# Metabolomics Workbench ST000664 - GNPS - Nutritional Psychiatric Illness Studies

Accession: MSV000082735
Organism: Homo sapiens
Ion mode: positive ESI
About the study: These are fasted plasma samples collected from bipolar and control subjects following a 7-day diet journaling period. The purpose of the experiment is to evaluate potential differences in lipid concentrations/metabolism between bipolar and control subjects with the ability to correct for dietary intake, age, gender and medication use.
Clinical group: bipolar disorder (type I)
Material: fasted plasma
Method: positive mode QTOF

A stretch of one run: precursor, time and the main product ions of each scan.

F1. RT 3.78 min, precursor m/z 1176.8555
460.257;15% 755.571;9% 756.571;11% 818.562;100% 1176.867;8%

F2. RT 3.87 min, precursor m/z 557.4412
131.001;3% 223.050;5% 245.158;8% 323.226;23% 341.236;2%
341.301;4% 378.288;100% 415.272;12% 497.237;4% 557.442;94%

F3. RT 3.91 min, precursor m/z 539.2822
59.063;4% 104.108;3% 195.035;2% 213.004;6% 381.297;2%
405.227;18% 423.239;2% 479.264;100% 539.286;36%

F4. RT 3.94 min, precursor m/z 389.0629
116.969;32% 134.979;4% 195.036;100% 329.005;3% 371.056;20%
389.064;8%

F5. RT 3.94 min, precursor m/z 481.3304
116.972;4% 167.066;29% 195.039;63% 313.281;7% 327.288;100%
389.223;22% 437.264;24% 464.377;24%

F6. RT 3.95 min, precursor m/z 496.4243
89.062;10% 104.105;6% 133.083;12% 153.053;8% 184.075;13%
195.120;6% 283.176;51% 381.303;20% 391.287;4% 419.295;5%
419.350;49% 453.313;19% 461.341;5% 461.365;68% 461.394;5%
468.373;7% 479.400;22% 496.420;100%

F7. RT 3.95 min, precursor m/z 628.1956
73.049;4% 223.064;27% 241.083;8% 267.000;19% 281.051;23%
297.082;11% 341.016;26% 355.069;100% 359.037;5% 371.100;91%
389.114;7% 429.092;18% 445.115;23% 445.131;8% 568.302;5%
593.142;4% 593.169;6% 628.194;60%

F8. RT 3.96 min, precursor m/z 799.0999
217.017;53% 393.051;5% 411.045;100% 587.051;17% 605.067;35%
781.084;10% 799.100;8%

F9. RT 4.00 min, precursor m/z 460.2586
193.998;2% 323.226;86% 325.234;2% 326.231;4% 341.239;10%
397.263;8% 425.318;3% 460.258;100%

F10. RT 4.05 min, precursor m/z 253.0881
59.063;41% 88.938;3% 114.953;2% 116.969;68% 134.979;6%
152.989;3% 195.036;100% 253.090;11%

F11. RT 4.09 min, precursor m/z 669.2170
59.062;27% 195.032;1% 253.087;1% 279.085;1% 357.873;1%
440.973;3% 442.000;3% 471.278;3% 532.487;1% 548.963;3%
607.231;4% 609.107;2% 609.280;3% 609.306;2% 609.354;1%
609.413;1% 617.998;4% 669.217;100%

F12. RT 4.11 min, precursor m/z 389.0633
116.968;29% 134.979;4% 152.990;2% 195.035;100% 371.053;18%
389.063;6%

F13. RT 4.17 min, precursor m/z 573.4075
59.063;15% 59.073;3% 119.089;11% 133.099;9% 135.075;5%
149.039;3% 161.134;34% 175.117;4% 195.036;27% 237.076;4%
263.127;5% 263.145;2% 323.223;6% 411.047;5% 439.230;6%
453.236;3% 513.312;2% 573.412;100%

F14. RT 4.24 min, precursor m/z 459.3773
59.062;100% 324.229;9% 325.240;15% 397.257;10% 424.350;24%
442.276;7% 459.384;72%

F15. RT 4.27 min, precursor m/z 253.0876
59.063;30% 88.937;4% 114.951;2% 116.968;71% 134.980;5%
195.037;100% 253.090;9%

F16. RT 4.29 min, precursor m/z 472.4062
59.063;37% 103.073;1% 145.982;5% 338.196;3% 338.249;23%
352.260;42% 409.404;16% 412.285;7% 413.271;4% 455.371;7%
472.407;100%

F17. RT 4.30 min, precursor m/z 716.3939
111.046;3% 119.087;22% 133.091;3% 285.167;5% 351.141;3%
411.201;5% 431.229;17% 479.192;3% 497.218;5% 539.284;9%
561.274;4% 563.287;22% 565.298;49% 573.400;4% 699.374;100%
699.488;3% 699.532;7% 716.394;86%

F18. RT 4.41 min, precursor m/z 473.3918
59.063;100% 195.032;6% 195.040;11% 237.082;8% 279.084;2%
279.099;8% 413.262;5% 473.388;86%

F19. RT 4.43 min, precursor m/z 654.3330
393.085;5% 525.165;4% 525.192;2% 581.240;35% 637.300;100%
654.334;28%

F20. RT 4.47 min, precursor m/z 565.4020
116.969;3% 133.100;5% 195.035;25% 283.203;7% 295.207;6%
310.991;6% 329.006;16% 361.240;6% 361.250;5% 371.054;100%
393.411;5% 413.324;6% 419.291;4% 427.294;7% 431.343;9%
485.327;5% 548.439;4% 565.400;96%

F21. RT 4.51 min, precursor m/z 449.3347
59.063;95% 195.026;2% 195.041;4% 232.981;3% 240.944;3%
247.248;3% 267.056;3% 282.276;4% 363.922;2% 414.285;3%
414.348;3% 449.338;100%

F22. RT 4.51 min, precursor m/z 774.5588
184.073;23% 756.547;74% 774.557;100%

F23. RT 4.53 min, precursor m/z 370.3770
59.063;100% 312.327;2% 325.321;6% 325.336;2% 335.223;3%
353.241;8% 353.300;2% 353.340;3% 370.376;42%

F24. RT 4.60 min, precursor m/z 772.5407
125.001;2% 184.072;12% 337.240;1% 360.322;2% 417.338;1%
431.390;1% 435.348;17% 561.512;1% 713.407;1% 755.538;1%
772.541;100%

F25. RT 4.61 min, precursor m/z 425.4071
70.069;3% 88.077;100% 214.993;5% 240.145;10% 321.037;11%
365.200;3% 425.405;52%

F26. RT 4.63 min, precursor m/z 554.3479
217.018;100% 355.076;3% 360.323;6% 371.098;4% 554.348;26%

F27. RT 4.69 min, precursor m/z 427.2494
164.986;11% 179.001;21% 180.981;3% 194.996;5% 197.014;1%
247.064;10% 261.080;3% 263.058;2% 265.075;1% 279.090;1%
329.141;2% 427.251;100%

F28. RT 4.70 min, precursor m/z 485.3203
351.257;100% 369.265;15% 425.291;12% 485.316;72%

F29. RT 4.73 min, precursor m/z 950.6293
259.169;20% 527.301;2% 543.295;3% 599.355;3% 639.418;1%
691.346;5% 709.356;11% 747.406;5% 765.417;11% 785.458;1%
803.468;8% 821.480;10% 841.527;2% 859.534;6% 877.543;3%
897.585;4% 915.592;5% 950.629;100%

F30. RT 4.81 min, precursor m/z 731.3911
111.064;3% 111.092;71% 184.072;14% 463.331;2% 643.298;6%
646.299;5% 713.470;9% 713.495;2% 713.519;3% 731.390;100%

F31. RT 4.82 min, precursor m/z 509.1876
141.070;1% 143.087;1% 159.082;2% 175.015;1% 205.043;1%
223.050;21% 241.060;2% 279.114;4% 297.120;1% 397.060;5%
453.122;21% 507.560;2% 509.185;100%

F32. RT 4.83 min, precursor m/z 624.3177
223.052;2% 224.054;2% 271.203;1% 272.211;1% 280.116;2%
281.122;1% 336.176;2% 337.183;2% 338.183;2% 454.125;2%
455.123;4% 456.132;5% 510.188;3% 511.189;12% 512.193;16%
567.248;5% 568.253;17% 624.317;100%

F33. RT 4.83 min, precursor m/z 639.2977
223.052;7% 224.056;4% 271.206;5% 272.210;6% 279.115;7%
280.118;6% 335.177;8% 336.181;10% 398.065;2% 453.123;8%
454.126;12% 509.184;20% 510.187;34% 565.246;10% 566.248;40%
620.315;3% 621.307;8% 622.309;100%

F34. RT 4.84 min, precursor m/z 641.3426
336.180;2% 455.128;3% 456.129;3% 510.189;4% 511.191;11%
512.192;15% 567.252;5% 568.255;14% 622.312;2% 623.313;4%
624.317;100% 641.343;15%

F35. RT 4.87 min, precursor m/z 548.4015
155.017;1% 376.392;21% 394.399;10% 474.368;3% 505.368;1%
530.396;10% 548.407;100%

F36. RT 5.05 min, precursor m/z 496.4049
85.101;10% 126.066;10% 131.075;19% 153.058;21% 155.073;13%
177.089;16% 177.114;7% 184.073;23% 283.174;66% 313.286;10%
317.318;38% 335.322;26% 335.344;10% 419.350;49% 420.358;100%
478.333;12% 479.400;47% 496.404;60%

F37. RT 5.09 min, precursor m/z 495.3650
59.064;3% 125.061;9% 153.055;24% 169.051;4% 374.939;3%
375.322;3% 381.337;8% 390.956;2% 413.259;3% 419.352;100%

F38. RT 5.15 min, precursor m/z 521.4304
59.063;43% 195.036;8% 429.371;3% 504.444;3% 521.431;100%

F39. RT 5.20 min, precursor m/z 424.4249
59.063;100% 133.086;4% 149.024;4% 152.997;6% 195.034;3%
239.152;10% 364.198;4% 407.331;2% 407.347;7% 424.427;99%

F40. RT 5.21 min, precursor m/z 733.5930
184.073;36% 675.541;100% 733.590;11%

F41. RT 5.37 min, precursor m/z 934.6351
415.173;7% 471.237;8% 527.297;15% 563.225;4% 581.235;8%
583.359;3% 619.287;4% 637.297;12% 639.423;3% 675.349;7%
693.359;18% 731.412;11% 749.422;27% 787.475;3% 805.484;8%
843.538;2% 861.547;3% 934.635;100%

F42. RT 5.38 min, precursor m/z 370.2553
86.098;3% 93.072;2% 118.916;3% 118.925;3% 136.931;2%
162.947;23% 180.968;4% 184.078;7% 222.018;6% 222.027;2%
227.127;2% 239.137;2% 240.031;5% 252.151;3% 262.252;12%
328.089;2% 361.251;22% 370.258;100%

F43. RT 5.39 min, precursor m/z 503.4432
59.062;28% 165.091;12% 429.380;8% 503.437;100%

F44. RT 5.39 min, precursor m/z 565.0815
116.970;5% 195.036;26% 268.951;4% 310.996;3% 329.005;13%
353.046;4% 371.053;100% 565.078;15%

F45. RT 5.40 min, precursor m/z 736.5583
184.074;23% 282.278;6% 514.466;5% 540.463;22% 553.468;3%
595.479;8% 664.446;7% 664.473;13% 678.502;100% 678.547;2%

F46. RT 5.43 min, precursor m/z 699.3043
86.100;11% 119.091;4% 184.071;26% 514.470;4% 516.470;88%
579.528;4% 640.474;100% 654.399;9% 654.430;31% 655.073;5%
675.529;10% 697.531;19%

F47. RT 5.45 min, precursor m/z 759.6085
184.073;32% 701.554;100%

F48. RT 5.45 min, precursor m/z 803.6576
184.073;27% 185.078;1% 681.442;1% 723.531;1% 741.495;1%
744.427;1% 785.568;1% 785.596;1% 785.680;1% 803.659;100%

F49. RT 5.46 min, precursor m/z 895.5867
184.074;15% 701.553;100% 895.582;15%

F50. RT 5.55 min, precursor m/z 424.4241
59.063;96% 89.060;6% 149.024;3% 162.949;13% 239.146;22%
250.253;10% 252.143;3% 355.251;34% 364.190;4% 364.211;7%
364.256;100% 364.755;23% 364.772;3% 389.321;4% 407.321;6%
407.345;12% 418.207;8% 424.426;45%

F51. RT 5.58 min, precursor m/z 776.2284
184.073;19% 185.076;4% 223.062;5% 267.000;8% 281.051;16%
297.082;6% 341.017;14% 355.068;41% 371.098;39% 389.104;3%
415.035;4% 429.085;21% 445.117;23% 503.105;15% 519.136;5%
741.172;6% 741.206;5% 776.230;100%

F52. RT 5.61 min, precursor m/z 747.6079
184.074;40% 689.556;100%

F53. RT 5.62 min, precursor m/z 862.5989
184.074;10% 585.525;2% 804.551;100% 862.604;14%

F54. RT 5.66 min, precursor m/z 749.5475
184.072;7% 185.080;2% 186.071;1% 566.486;14% 652.463;1%
690.475;23% 690.561;2% 691.549;11% 691.670;1% 711.539;1%
749.550;100%

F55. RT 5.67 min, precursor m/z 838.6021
184.073;11% 753.524;4% 780.549;100% 838.602;20%

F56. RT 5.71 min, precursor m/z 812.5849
184.073;16% 627.530;4% 754.534;100% 812.585;35%

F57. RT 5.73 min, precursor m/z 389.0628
116.968;28% 134.979;4% 152.989;2% 195.036;100% 371.053;20%
389.064;7%

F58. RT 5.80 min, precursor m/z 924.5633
184.072;14% 730.535;100% 924.565;27%

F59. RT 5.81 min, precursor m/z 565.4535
59.062;13% 116.969;5% 134.977;2% 165.092;2% 195.035;35%
268.955;6% 310.992;9% 329.006;15% 353.047;7% 371.054;100%
429.371;7% 429.385;2% 489.394;27% 505.431;2% 565.457;39%

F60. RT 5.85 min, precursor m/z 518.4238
117.037;15% 199.113;4% 217.127;3% 267.273;3% 341.303;35%
409.347;7% 427.365;2% 483.384;100% 501.392;20%

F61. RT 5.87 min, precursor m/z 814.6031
184.073;14% 756.549;100% 814.597;16%

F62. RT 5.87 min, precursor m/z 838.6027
184.073;13% 780.547;100% 838.602;13%

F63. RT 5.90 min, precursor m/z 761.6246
184.073;29% 703.571;100% 761.622;12%

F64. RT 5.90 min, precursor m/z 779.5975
125.000;5% 146.981;6% 184.073;100% 185.075;5% 573.501;5%
574.491;6% 574.511;5% 595.448;5% 595.468;9% 596.467;57%
704.579;7% 719.464;11% 720.454;63% 720.483;16% 756.540;30%

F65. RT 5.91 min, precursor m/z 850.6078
184.074;13% 792.550;100% 850.596;20%

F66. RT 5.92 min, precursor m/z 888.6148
184.074;10% 341.305;4% 627.534;7% 628.534;43% 830.562;100%
888.608;20%

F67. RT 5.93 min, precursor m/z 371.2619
93.079;1% 104.109;2% 118.922;2% 136.933;5% 162.948;27%
180.952;3% 184.071;3% 195.034;5% 222.023;4% 236.241;2%
239.167;6% 240.032;4% 264.268;20% 348.212;3% 353.250;1%
362.257;35% 362.765;4% 371.265;100%

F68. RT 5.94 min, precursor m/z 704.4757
86.099;3% 125.001;7% 184.074;100% 185.076;44% 686.564;12%
702.312;7%

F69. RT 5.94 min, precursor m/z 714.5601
184.073;42% 185.079;3% 502.496;3% 520.503;2% 542.490;22%
573.485;7% 666.480;34% 703.572;100% 704.550;3% 704.580;7%
714.558;12%

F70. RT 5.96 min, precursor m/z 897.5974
184.074;20% 703.570;100% 897.602;16%

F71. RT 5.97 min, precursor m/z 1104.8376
184.074;20% 542.479;5% 666.485;22% 667.501;3% 703.575;100%
704.574;51% 704.638;3% 705.545;4% 725.547;83% 726.559;68%
727.560;4% 780.551;21% 781.549;10% 802.519;3% 802.535;13%
803.517;11% 803.554;3% 1104.827;61%

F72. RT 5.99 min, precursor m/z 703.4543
86.098;4% 125.000;9% 184.073;100% 184.963;5% 685.561;16%
701.313;8%

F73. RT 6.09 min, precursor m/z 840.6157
184.073;12% 782.565;100% 840.615;18%

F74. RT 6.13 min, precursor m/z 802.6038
184.073;20% 597.488;2% 619.464;19% 743.458;20% 744.549;100%
780.549;3% 781.548;2%
